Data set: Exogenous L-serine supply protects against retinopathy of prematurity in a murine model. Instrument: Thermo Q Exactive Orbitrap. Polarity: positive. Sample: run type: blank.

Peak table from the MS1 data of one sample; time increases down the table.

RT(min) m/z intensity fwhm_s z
3.39 197.116 3.4e4 7 -
3.39 321.057 3.4e4 5 -
3.39 387.010 3.1e4 7 -
3.39 195.087 3.0e4 5 -
3.39 96.056 3.0e4 8 -
3.39 149.082 3.0e4 7 -
3.39 108.056 2.9e4 7 -
3.39 166.024 2.9e4 9 -
3.39 129.066 2.7e4 10 -
3.39 223.063 2.7e4 5 -
3.39 135.101 2.6e4 18 -
3.39 190.057 2.5e4 16 -
3.39 134.071 2.2e4 8 -
3.39 141.066 2.1e4 8 -
3.39 148.086 2.1e4 5 -
3.39 230.174 2.0e4 5 -
3.39 402.107 2.0e4 7 -
3.39 215.127 2.0e4 9 -
3.39 135.066 1.9e4 9 -
3.39 137.071 1.9e4 8 -
3.39 564.358 1.8e4 5 -
3.39 111.067 1.8e4 7 -
3.39 127.075 1.8e4 30 -
3.39 156.101 1.7e4 16 -
3.39 150.102 1.7e4 7 -
3.39 324.146 1.7e4 13 -
3.39 139.086 1.6e4 12 -
3.39 648.377 1.5e4 7 -
3.39 187.003 1.4e4 8 -
3.39 235.132 1.3e4 10 -
3.39 85.065 1.3e4 39 -
3.39 141.102 1.3e4 33 -
3.39 131.070 1.2e4 21 -
3.39 331.063 1.1e4 22 -
3.39 157.085 1.1e4 28 -
3.39 214.252 8.8e3 14 -
3.41 109.076 4.5e4 7 -
3.41 99.067 4.1e4 8 -
3.41 127.050 2.4e4 7 -
3.41 218.211 2.4e4 9 -
3.41 139.061 2.2e4 12 -
3.41 180.101 1.7e4 13 -
3.41 476.305 1.5e4 9 -
3.41 82.066 1.4e4 176 -
3.41 518.315 1.3e4 8 -
3.41 184.060 1.3e4 9 -
3.41 231.169 1.1e4 14 -
3.41 255.119 1.1e4 9 -
3.41 562.341 9.3e3 13 -
3.43 117.105 4.8e4 12 -
3.43 315.299 2.9e4 7 -
3.43 388.253 1.9e4 24 -
3.43 267.179 1.8e4 14 -
3.43 432.279 1.8e4 12 -
3.43 154.086 1.5e4 53 -
3.43 151.032 1.5e4 13 -
3.43 540.328 1.4e4 7 -
3.43 210.898 1.3e4 25 -
3.43 144.102 1.2e4 35 -
3.45 194.885 4.0e4 26 -
3.45 324.844 3.8e4 9 -
3.45 234.917 3.5e4 28 -
3.45 219.898 2.3e4 22 -
3.45 147.012 2.2e4 36 -
3.45 128.953 1.9e4 29 -
3.45 326.843 1.5e4 25 -
3.45 212.896 1.1e4 7 -
3.45 196.884 1.0e4 5 -
3.48 125.060 3.0e4 13 -
3.48 207.148 1.3e4 9 -
3.48 78.359 7.4e3 100 -
3.48 149.070 6.9e3 12 -
3.50 190.050 3.9e4 120 -
3.50 265.164 2.7e4 29 -
3.50 126.074 1.2e4 98 -
3.50 213.072 1.0e4 26 -
3.50 113.054 9.4e3 88 -
3.50 143.118 6.6e3 15 -
3.50 156.149 6.5e3 16 -
3.50 216.159 6.3e3 5 -
3.52 344.227 3.2e4 29 -
3.52 263.037 3.1e4 120 -
3.52 327.200 1.4e4 28 -
3.52 345.953 8.6e3 9 -
3.52 191.073 7.5e3 9 -
3.52 240.000 7.4e3 56 -
3.52 122.105 5.9e3 21 -
3.54 140.107 2.1e4 37 -
3.54 97.992 2.1e4 34 -
3.54 146.948 2.0e4 35 -
3.54 174.148 1.9e4 42 -
3.54 170.081 1.0e4 14 -
3.54 361.871 8.2e3 16 -
3.54 122.060 7.3e3 9 -
3.54 148.096 7.0e3 20 -
3.54 721.644 6.6e3 17 -
3.54 123.040 6.0e3 11 -
3.56 143.106 1.3e4 16 -
3.56 133.076 1.1e4 99 -
3.56 103.123 9.3e3 38 -
